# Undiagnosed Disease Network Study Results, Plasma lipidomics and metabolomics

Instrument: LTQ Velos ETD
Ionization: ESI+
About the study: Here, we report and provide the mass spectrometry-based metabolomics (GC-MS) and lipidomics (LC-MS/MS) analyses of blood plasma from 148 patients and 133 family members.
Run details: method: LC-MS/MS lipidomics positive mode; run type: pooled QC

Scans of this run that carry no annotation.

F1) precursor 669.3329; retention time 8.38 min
m/z = 181.0263 189.0316 227.0473 245.0942 283.1100 313.1205 339.1734 353.1884 369.1832 383.1991 501.1455 557.2077 613.2701 669.3317
relative abundance = 17 2 2 7 11 29 4 3 100 3 4 55 94 44

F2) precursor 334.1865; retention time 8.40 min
m/z = 97.0108 99.1276 101.0473 111.1099 113.0824 115.0678 123.1438 131.1414 141.1841 149.0740 153.1548 157.1644 167.0424 169.1349 171.0929 204.1593 215.0711 271.1653 274.1946 299.2416 316.2680 317.1988
relative abundance = 28 15 26 9 22 11 11 9 9 9 9 20 9 18 24 7 20 7 11 11 45 100

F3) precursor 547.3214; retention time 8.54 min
m/z = 357.3239 403.3825 415.3376 417.2427 433.3621 443.3666 447.3910 459.3801 487.2961 488.4680 489.4697 493.5360 501.4527 503.3940 511.4048 512.3828 515.2390 528.5211 529.4542 530.3992
relative abundance = 2 2 13 5 35 2 3 5 13 3 6 4 2 3 8 5 2 17 100 13

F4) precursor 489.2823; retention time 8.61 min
m/z = 209.2389 237.1097 357.1197 359.3132 377.0769 389.2203 401.2520 413.2953 415.2686 428.4550 429.3407 431.3703 439.4228 443.2888 445.3989 453.2586 454.3133 457.3658 470.4750 471.4064 472.3217 480.7804
relative abundance = 9 5 6 9 13 5 12 4 6 4 15 12 4 6 14 17 6 6 9 100 50 45

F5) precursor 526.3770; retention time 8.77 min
m/z = 104.1067 184.0737 185.0773 186.0781 199.1330 283.2635 508.3673 526.3824
relative abundance = 4 100 42 28 10 10 5 17

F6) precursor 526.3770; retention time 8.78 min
m/z = 184.0636 185.0546 186.0491 283.2381 506.4849 507.4263 508.4122 509.4140
relative abundance = 100 40 22 2 5 50 96 15

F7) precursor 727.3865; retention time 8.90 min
m/z = 209.0893 295.1217 307.2369 369.2882 409.3691 481.3531 483.3478 495.3604 511.1932 525.4019 539.4109 595.2929 597.3278 611.3904 629.4368 639.5220 667.4505 669.4487 691.4426 695.5429 709.3644 710.3391
relative abundance = 22 19 21 21 19 23 20 36 17 18 21 19 57 17 23 30 52 63 24 20 100 30

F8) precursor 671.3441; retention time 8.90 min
m/z = 181.0262 182.0298 189.0310 197.0570 245.0950 246.0982 283.1102 284.1132 313.1206 314.1237 315.1264 363.1729 369.1827 370.1865 371.1888 419.2343 503.1545 557.2063 558.2104 559.2124 614.2720 615.2766
relative abundance = 25 7 5 6 6 5 9 10 23 24 12 13 45 80 50 6 4 6 40 47 49 100

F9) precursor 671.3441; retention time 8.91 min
m/z = 197.0831 369.2299 370.2317 419.2253 475.3503 557.3063 558.2939 559.2887 575.4036 592.8164 593.4426 613.5264 614.3790 615.2983 621.3676 639.3661 653.4676
relative abundance = 3 5 6 2 4 2 7 3 18 3 36 17 100 58 10 18 11

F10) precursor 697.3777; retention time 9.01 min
m/z = 309.2690 311.2983 312.3613 351.3013 381.2803 453.4355 481.3434 509.3551 511.4044 559.5891 567.4340 609.3844 623.1872 637.3813 638.6409 639.5308 653.5120 654.8810 655.5336 665.6063 679.4645 680.5603
relative abundance = 24 32 9 9 11 11 10 13 9 15 27 17 14 34 12 33 10 14 14 11 95 100

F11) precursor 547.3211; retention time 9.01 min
m/z = 97.0648 99.0439 104.1070 105.1102 113.0595 121.1008 123.0421 133.0860 137.0967 146.9818 262.2539 341.3051 342.3087 487.2799 487.4157 488.2836 511.4095 528.5139 529.4238 529.5114
relative abundance = 2 3 55 9 2 2 4 5 2 8 3 3 3 57 2 100 3 11 6 4

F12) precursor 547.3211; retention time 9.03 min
m/z = 318.9716 359.2430 361.1485 405.3742 415.0484 417.1150 431.4336 433.3380 443.3160 459.3059 471.3741 487.2418 488.2441 489.3335 501.4722 503.1744 510.8337 511.5041 512.4039 528.5654 529.4230 530.3947
relative abundance = 2 3 2 2 3 5 2 3 2 4 2 100 55 6 2 4 3 7 3 19 47 18

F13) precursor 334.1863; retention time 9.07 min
m/z = 99.1117 101.1171 109.0908 111.1253 113.1214 115.0230 123.1063 139.1817 141.1350 145.1392 149.0258 157.0737 167.1035 169.1351 171.1351 204.2262 215.1713 271.1990 274.2076 299.2361 316.1859 317.1779
relative abundance = 22 25 11 12 25 13 15 7 9 8 14 12 12 26 22 8 27 8 9 29 59 100

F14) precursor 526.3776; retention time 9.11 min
m/z = 184.0820 185.0772 186.1492 507.4053 508.4133
relative abundance = 28 9 3 100 48

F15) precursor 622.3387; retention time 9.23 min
m/z = 184.0264 339.3435 340.4047 341.3123 459.1568 503.2400 506.2961 562.2846 563.2744 564.3474 587.3883 603.4189 604.4462 605.3246 613.1552 614.0642
relative abundance = 7 2 2 2 4 9 13 100 15 3 3 4 12 8 7 2

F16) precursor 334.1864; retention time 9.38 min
m/z = 97.0769 99.1153 101.1138 109.1284 111.0789 113.0912 115.0805 123.1345 131.0939 141.1435 149.0953 157.1134 167.1093 169.0656 171.1754 215.1113 271.1315 274.2198 299.1755 316.3301 317.1657 319.0253
relative abundance = 30 15 35 12 18 20 17 16 18 13 21 15 13 30 28 31 16 10 18 68 100 9

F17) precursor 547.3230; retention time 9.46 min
m/z = 255.0398 281.1351 403.2582 405.3567 417.3495 433.3831 443.3743 459.3669 471.2510 473.3746 485.4383 487.2972 488.3256 489.2827 501.2930 503.1520 511.3040 512.2906 515.4378 528.6231 529.4551 530.3594
relative abundance = 5 4 6 6 11 4 5 8 5 6 7 61 16 12 9 10 12 8 6 35 100 37

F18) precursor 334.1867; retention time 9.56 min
m/z = 97.0808 99.0912 101.0641 113.1277 115.0685 131.1584 143.1230 149.0763 157.1192 169.1625 171.1525 185.1589 203.9962 215.2388 224.9392 243.2266 257.1451 274.2973 288.3607 299.1425 316.2791 317.2207
relative abundance = 44 26 41 28 23 7 7 19 19 25 39 8 16 25 8 9 7 21 7 43 67 100

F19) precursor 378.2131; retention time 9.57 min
m/z = 95.1337 97.1245 99.0840 101.0729 113.0619 115.0920 123.0566 137.1071 141.1000 157.1359 159.1483 195.1947 231.1314 248.1850 290.2796 318.1504 332.3288 342.2842 343.2905 359.3624 360.3465 361.1779
relative abundance = 17 27 69 22 27 30 23 16 17 47 10 11 10 30 10 22 16 15 38 35 100 73

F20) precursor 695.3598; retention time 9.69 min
m/z = 184.0503 413.1656 435.2774 437.2306 451.3175 465.2346 477.3145 491.3441 525.3226 565.1927 575.5143 597.4110 607.2371 621.4202 635.3777 637.4482 659.3992 663.3757 665.4955 676.3477 677.4971 678.4328
relative abundance = 21 26 18 19 25 23 21 19 20 52 31 22 35 24 87 55 62 22 22 23 100 23

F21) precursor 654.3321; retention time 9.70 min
m/z = 99.0259 123.0418 283.2650 296.1986 322.2150 329.0987 330.1003 371.1744 373.1884 374.1931 385.1561 392.2060 409.0648 410.0671 486.0991 541.1585 542.1619 597.2211 598.2247 637.3066
relative abundance = 3 2 3 3 2 12 8 2 7 6 3 2 13 10 4 16 54 12 100 20

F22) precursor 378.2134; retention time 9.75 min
m/z = 97.0984 98.9967 101.0834 111.0397 113.0745 115.1088 123.0971 141.0644 157.0672 195.2078 231.1696 248.1760 289.2437 318.3150 320.2086 332.1815 333.3155 334.3284 343.0502 359.3810 360.3625 361.1946
relative abundance = 29 46 19 20 20 30 24 21 47 15 12 31 13 17 11 14 13 11 38 32 100 89

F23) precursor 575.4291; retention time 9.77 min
m/z = 293.2135 295.2390 297.2014 387.3517 389.2660 401.3223 403.4382 443.3954 445.3882 461.4032 487.4557 515.3070 517.3451 521.4108 531.3743 539.4291 540.3781 556.6315 557.4871 558.3893
relative abundance = 3 22 46 6 5 3 6 4 6 12 4 6 5 6 4 22 5 12 100 9

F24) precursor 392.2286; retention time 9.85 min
m/z = 71.0334 97.1305 111.1425 113.0894 149.0976 150.0730 157.1572 167.0717 261.1938 262.2755 265.1943 279.3133 280.2402 314.9916 329.3485 331.3480 332.2690 356.3051 357.1748 373.4310 374.2927 375.1917
relative abundance = 13 19 16 37 55 22 33 19 17 14 12 36 39 13 11 13 18 18 48 19 86 100

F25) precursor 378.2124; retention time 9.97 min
m/z = 95.1287 99.0780 109.1359 111.1338 113.0611 115.1101 123.1355 131.1637 137.1348 141.1803 157.1303 159.1328 195.1832 231.1777 248.2176 289.2420 311.2468 318.1324 320.2366 343.2278 360.2761 361.2402
relative abundance = 9 46 10 15 27 35 13 10 8 24 45 12 17 9 10 8 8 25 11 28 78 100

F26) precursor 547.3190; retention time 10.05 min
m/z = 303.0535 309.1800 341.2499 357.3125 403.3217 405.3365 417.2998 447.3112 459.2814 473.4788 487.2060 488.3216 489.3513 503.4814 510.6574 511.5078 512.4058 515.3699 528.5522 529.4443 530.3784 539.0834
relative abundance = 4 4 4 6 5 6 13 5 10 5 24 5 13 5 4 13 5 6 42 100 43 6

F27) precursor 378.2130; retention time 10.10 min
m/z = 95.0651 97.0075 99.0326 101.1321 111.0571 113.1048 115.0194 123.1295 135.0201 139.0054 141.0388 157.0312 159.1438 195.1058 248.1721 315.2761 318.1045 342.0696 343.2041 359.3124 360.3090 361.1382
relative abundance = 15 38 63 24 20 31 35 21 10 12 26 65 14 19 34 11 32 13 25 19 88 100

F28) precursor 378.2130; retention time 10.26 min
m/z = 95.1233 97.1170 99.1288 101.1242 109.1480 111.0697 114.9651 123.1563 137.1168 141.1625 142.1477 157.1875 171.1394 195.1878 248.1638 301.0556 315.2114 318.2436 343.2516 359.3630 360.3489 361.2294
relative abundance = 11 37 50 16 13 11 28 29 15 19 11 44 11 14 26 15 10 23 31 22 100 69

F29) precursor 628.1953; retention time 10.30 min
m/z = 223.0749 311.2577 355.2688 371.2181 383.4078 411.3874 415.3877 445.1763 497.2943 498.2580 523.7127 539.4009 567.4328 568.4673 569.4379 570.4199 592.4301 593.4039 609.4922 610.5292 611.5568 619.4981
relative abundance = 6 7 4 13 6 5 13 5 9 5 4 6 5 6 5 5 6 17 15 31 100 5

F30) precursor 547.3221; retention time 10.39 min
m/z = 243.0282 311.1768 399.3524 417.3620 431.2856 433.1896 447.3915 459.3257 473.3788 486.9170 487.5316 489.3647 501.3842 503.3117 511.4019 512.3196 515.4340 528.6479 529.4806 530.3480 538.3345 539.0029
relative abundance = 5 5 4 17 8 6 5 11 5 9 16 10 8 10 12 7 7 58 100 37 6 5

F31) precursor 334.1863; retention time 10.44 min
m/z = 97.0969 101.1405 109.1420 111.0161 113.0845 115.1304 131.1322 141.0782 149.1019 157.1724 167.1176 169.1570 171.0243 187.1520 203.2322 215.2519 241.0641 248.2813 274.2994 299.0613 316.2672 317.1465
relative abundance = 31 15 7 9 17 18 6 6 17 12 14 25 22 6 6 13 6 5 7 15 67 100

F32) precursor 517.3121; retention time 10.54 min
m/z = 255.2010 271.0965 278.2410 300.2460 311.1978 327.1532 375.2535 385.2112 387.2880 417.3845 429.2681 443.3173 457.1536 459.2534 467.4264 473.0598 481.3891 485.4030 498.7290 499.3967 500.3083 509.0527
relative abundance = 9 8 7 8 7 7 8 7 18 7 12 11 23 19 14 9 26 15 24 100 39 8

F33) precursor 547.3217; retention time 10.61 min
m/z = 265.2707 309.2889 321.3054 322.2072 405.3457 417.2912 423.3664 428.2816 433.3783 447.4486 459.3791 473.4023 485.5337 487.4143 489.2699 503.2240 511.4459 512.2931 515.5339 528.5899 529.4805 530.4492
relative abundance = 4 4 5 5 4 8 4 5 4 5 8 4 4 15 11 5 14 7 7 57 100 40

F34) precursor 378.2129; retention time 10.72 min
m/z = 97.1291 99.0412 113.1041 115.0435 123.1340 139.0604 141.1184 157.0416 159.0992 171.0782 248.1599 301.2286 315.1497 318.2094 327.0898 332.2577 334.1479 342.2506 343.1947 359.2796 360.3594 361.1759
relative abundance = 55 81 31 44 35 16 31 58 17 15 26 15 14 21 14 13 18 26 30 29 100 95

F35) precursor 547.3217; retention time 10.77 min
m/z = 265.2646 278.1934 279.1641 305.1602 375.4044 400.3189 417.1962 427.4669 428.4466 433.3788 435.3573 459.2395 487.3748 489.2970 497.4006 503.3603 511.5370 512.3836 515.4092 528.6398 529.5075 530.3817
relative abundance = 4 6 4 4 4 4 15 4 9 4 5 6 18 10 4 5 12 7 9 62 100 40

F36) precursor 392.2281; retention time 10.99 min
m/z = 97.1263 99.0979 113.1537 115.1387 123.1133 149.0066 150.0534 157.1403 167.0527 168.1301 261.1773 262.1722 279.2513 280.1731 329.2433 332.2768 335.1630 356.0138 357.1551 373.3217 374.3368 375.1940
relative abundance = 17 21 53 10 11 99 79 21 26 12 12 23 50 100 18 13 11 13 33 19 48 92

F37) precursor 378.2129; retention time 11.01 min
m/z = 95.1260 99.1030 101.0379 111.0045 113.1246 115.1521 121.0683 123.0819 141.0781 155.0939 157.1023 159.1623 195.1331 248.2016 300.9758 318.2484 331.3156 342.3286 343.2247 359.3215 360.2719 361.1904
relative abundance = 13 44 14 22 29 32 8 19 21 9 44 9 8 25 10 30 9 11 24 10 77 100

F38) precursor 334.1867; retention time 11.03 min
m/z = 97.0774 99.0659 101.0407 111.0955 113.0033 115.0779 123.1027 131.1182 137.0660 149.1463 157.1763 167.0423 169.1896 171.1628 184.2238 215.0833 250.2148 274.2213 278.3079 299.2346 316.2304 317.2415
relative abundance = 10 9 12 5 9 10 6 4 4 8 9 11 7 8 5 8 4 9 10 30 33 100

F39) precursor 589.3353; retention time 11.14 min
m/z = 245.1272 311.2180 383.1910 391.4492 401.2135 431.3633 457.0422 459.2731 475.2827 477.4239 501.3575 515.3730 527.4271 528.6991 529.3309 531.4325 553.2951 554.2843 557.4993 570.4819 571.4802 572.3332
relative abundance = 6 6 6 6 8 8 6 21 7 6 7 9 6 6 17 13 11 8 20 16 100 16

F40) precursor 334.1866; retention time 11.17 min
m/z = 99.1160 101.1162 113.0583 115.1273 131.1440 149.0844 157.1272 169.1983 171.1794 187.1511 207.2232 215.0312 221.1302 224.2664 229.1793 257.2736 264.2905 271.2388 292.1192 299.2379 316.1310 317.3401
relative abundance = 4 18 9 8 4 7 11 10 9 5 4 12 5 5 5 6 8 5 4 27 34 100

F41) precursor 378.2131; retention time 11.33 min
m/z = 97.1245 99.0317 101.1118 109.1301 111.0563 113.0996 115.0796 123.1631 125.1193 137.0866 141.1229 157.0439 158.9869 248.1257 318.1848 332.3833 336.4064 342.3355 343.2093 359.2217 360.2375 361.2752
relative abundance = 29 59 16 12 17 34 33 18 12 18 21 49 21 24 29 12 12 18 38 40 100 85

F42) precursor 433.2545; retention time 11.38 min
m/z = 123.1606 279.2508 301.1760 303.2654 311.3315 312.3431 313.3506 319.2371 321.0999 335.2433 345.3300 358.8310 371.2143 373.2179 375.2254 387.3956 389.2022 397.4514 398.2393 414.4599 415.3017 416.2374
relative abundance = 6 5 4 5 7 11 24 7 7 4 9 5 5 16 10 6 11 11 9 15 100 66

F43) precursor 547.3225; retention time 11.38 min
m/z = 95.0855 97.0649 99.0441 109.1011 113.0603 121.1015 123.0421 123.0803 123.1169 133.0867 137.0578 155.1079 169.0883 181.0843 193.0862 209.0782 255.1211 295.2255 489.4340 497.4326 528.5212 529.5082
relative abundance = 66 33 38 48 53 45 62 37 39 65 57 37 37 59 47 40 53 48 35 43 62 100

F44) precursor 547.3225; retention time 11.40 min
m/z = 211.1720 295.2386 403.3276 417.2892 433.2044 435.4913 459.4554 471.3907 485.5523 486.4901 487.3442 488.3924 489.4104 497.5513 501.3751 503.3673 511.4809 512.3579 515.4944 528.6815 529.5193 530.4231
relative abundance = 4 6 6 14 5 4 11 4 5 4 21 5 14 6 7 8 11 9 8 42 100 28

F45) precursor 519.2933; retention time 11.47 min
m/z = 262.2917 375.4547 389.3048 403.2967 405.3245 431.3119 445.3712 459.1998 460.4141 461.3549 469.4871 473.3344 475.4259 477.3944 482.6725 483.4691 484.3303 487.4472 500.6530 501.4973 502.3229 510.6632
relative abundance = 7 6 12 6 5 11 7 28 5 13 14 7 9 7 5 17 8 17 66 100 34 9

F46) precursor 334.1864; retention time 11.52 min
m/z = 99.0474 101.1345 110.9357 113.0748 115.1387 149.0942 157.0260 167.1726 169.2002 171.1663 202.8170 215.1597 225.2318 243.1813 271.2139 274.3202 290.1482 292.3568 299.3110 315.1822 316.2934 317.2734
relative abundance = 14 19 13 19 10 7 13 8 26 20 5 17 6 6 8 7 11 6 18 5 44 100

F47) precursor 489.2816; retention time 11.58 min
m/z = 95.0854 104.9925 109.1018 121.1012 123.0414 123.0807 133.0865 204.9812 209.0776 222.9920 246.9912 265.0016 291.1272 317.1066 329.2438 330.2459 335.1171 353.1281 439.3592 457.3641 471.3817 471.4210
relative abundance = 4 4 4 4 7 3 4 42 5 34 5 5 11 88 6 12 100 8 8 5 6 6

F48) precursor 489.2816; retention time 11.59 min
m/z = 205.0902 317.0843 327.2998 329.3495 335.0511 341.1766 359.1953 373.2640 377.0704 401.2487 413.3668 421.4156 429.2776 431.1511 439.3497 445.3240 453.4344 454.2903 457.2721 471.2611 472.2859 480.7786
relative abundance = 6 59 5 5 22 5 7 5 84 9 4 5 18 13 16 4 10 5 7 100 24 28

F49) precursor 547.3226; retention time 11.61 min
m/z = 295.2002 303.2260 305.0671 347.2253 361.2928 389.3916 403.3524 417.2947 459.4446 473.3785 486.6508 487.3321 489.3103 501.4816 503.3938 510.9016 511.5546 512.3448 515.4907 528.6580 529.5228 530.4203
relative abundance = 4 3 5 4 3 4 5 8 8 4 4 16 12 4 8 6 9 6 9 51 100 23

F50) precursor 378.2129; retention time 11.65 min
m/z = 97.0110 99.0348 101.0494 109.0796 111.1467 113.0568 115.0387 121.1512 123.0814 125.1667 141.0854 157.1565 195.1822 231.1721 248.1706 289.9945 316.2616 318.0706 332.3490 343.2524 360.2865 361.1999
relative abundance = 28 41 21 14 15 16 24 9 24 10 27 47 10 11 23 17 9 23 9 21 86 100

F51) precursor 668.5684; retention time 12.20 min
m/z = 177.0704 221.1515 229.1750 265.2289 273.2460 283.2492 309.2808 311.3133 327.2278 371.2189 423.4002 467.4855 511.3938 538.3428 608.3004 609.4260 610.4590 623.3859 624.5701 633.5353 650.5751 651.5930
relative abundance = 12 8 2 6 13 10 4 12 5 60 3 4 100 3 4 3 4 5 3 3 9 33

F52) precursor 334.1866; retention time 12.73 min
m/z = 97.1154 99.1347 109.0597 111.1263 113.0426 115.1176 125.1019 149.1224 151.1320 153.1521 157.1169 167.1833 169.1334 171.2117 187.2399 215.0968 243.0230 274.1606 298.3290 299.2835 316.2572 317.1812
relative abundance = 21 18 11 7 11 17 11 13 7 9 7 8 21 16 7 14 7 11 7 14 52 100

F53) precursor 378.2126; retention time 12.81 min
m/z = 95.0419 97.0697 99.0648 113.1013 115.0290 123.0932 139.0253 141.1170 142.1111 156.9911 195.1509 230.9386 248.1809 262.1721 318.1478 320.2411 321.2451 322.2166 343.2461 359.2405 360.2899 361.2187
relative abundance = 9 33 49 30 25 14 9 20 8 29 12 9 27 8 27 9 19 14 35 23 100 88

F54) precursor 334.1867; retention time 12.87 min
m/z = 97.1064 99.0722 101.1351 109.1225 113.0943 115.1240 123.0507 124.9142 131.0757 149.0665 155.1622 157.0994 169.1330 171.1339 215.1864 274.2803 289.1866 298.1893 299.1226 306.3474 316.2001 317.1762
relative abundance = 26 13 31 12 15 10 16 10 11 22 9 19 15 29 29 11 9 8 15 9 47 100

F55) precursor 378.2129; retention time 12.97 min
m/z = 97.0641 99.0147 101.1266 111.0752 112.9767 115.0702 123.0642 137.0432 141.1741 142.1496 155.1717 157.0740 195.1810 247.2075 248.1360 290.3622 318.1847 320.2402 342.0824 343.2050 360.2625 361.1720
relative abundance = 27 61 22 15 21 23 17 12 27 9 7 31 13 9 28 9 27 8 8 30 100 68

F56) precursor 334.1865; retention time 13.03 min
m/z = 97.1234 99.1297 101.0966 109.1278 113.1267 123.1041 141.1521 149.0551 157.1931 167.2014 169.1863 171.2088 187.1355 215.2338 256.2004 257.2376 274.1581 288.3132 299.2231 306.3667 316.3229 317.1796
relative abundance = 26 23 32 12 24 8 11 10 22 7 22 22 10 32 7 12 11 9 25 9 67 100

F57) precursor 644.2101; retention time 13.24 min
m/z = 223.1139 283.2417 356.1187 357.1176 371.1933 372.1814 373.1237 447.1232 459.3070 471.1827 500.3160 556.3381 584.3935 585.5622 593.7559 595.1604 598.5410 609.2798 625.4129 626.5352 627.4748 635.5483
relative abundance = 3 4 4 5 5 4 11 5 7 3 3 5 5 4 5 20 4 14 7 34 100 11

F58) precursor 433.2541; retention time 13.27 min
m/z = 141.1031 275.1603 289.1464 313.2974 319.1921 320.9231 322.8131 333.0334 345.2218 356.2639 373.1828 375.1840 387.3379 389.2869 391.1877 397.3735 398.2394 401.4763 414.4369 415.3101 416.2143 424.9442
relative abundance = 5 10 8 17 7 14 6 5 10 7 24 9 9 9 7 9 10 5 15 100 95 6

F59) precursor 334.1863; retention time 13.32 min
m/z = 99.1131 101.1272 109.0906 113.0086 115.1320 123.0817 125.1196 149.0343 153.1654 157.1682 167.0933 169.1419 171.1503 187.0902 204.1505 215.1767 229.2727 273.9467 298.2574 299.2125 316.3198 317.2241
relative abundance = 22 38 12 31 21 20 10 24 10 20 26 21 27 8 9 19 12 9 9 21 54 100

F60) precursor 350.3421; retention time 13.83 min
m/z = 86.0982 112.1262 115.1012 123.1073 144.1752 157.1030 171.0856 182.1482 189.2116 196.1632 210.1642 218.1464 247.2891 290.3290 291.0721 292.2854 304.1953 308.1947 315.2693 332.2606 333.2111 350.3411
relative abundance = 7 1 2 1 2 2 22 1 1 1 1 23 1 1 1 2 1 1 1 10 6 100

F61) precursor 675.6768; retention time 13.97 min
m/z = 184.0738 185.0774 186.0781 321.3166 338.3421
relative abundance = 100 29 14 3 8

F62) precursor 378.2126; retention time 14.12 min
m/z = 97.1224 99.0565 101.0726 113.1122 115.0984 123.1013 137.1625 141.1329 157.0928 169.0519 177.1319 185.1347 220.1570 230.9698 248.2560 315.2487 318.3193 319.2596 332.3195 343.2472 360.3466 361.2057
relative abundance = 26 42 19 29 27 28 12 22 43 9 8 8 9 9 14 8 25 9 11 21 86 100

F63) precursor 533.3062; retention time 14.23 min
m/z = 289.2635 343.1640 347.1694 402.3422 403.2599 419.2277 429.1925 433.1980 445.2355 457.3647 459.3524 473.2076 475.2943 487.4828 497.3758 498.2780 501.3351 514.5878 515.3914 516.3554 521.7423 524.7823
relative abundance = 7 8 7 8 28 9 7 10 11 8 9 49 16 9 22 21 14 28 100 61 13 61
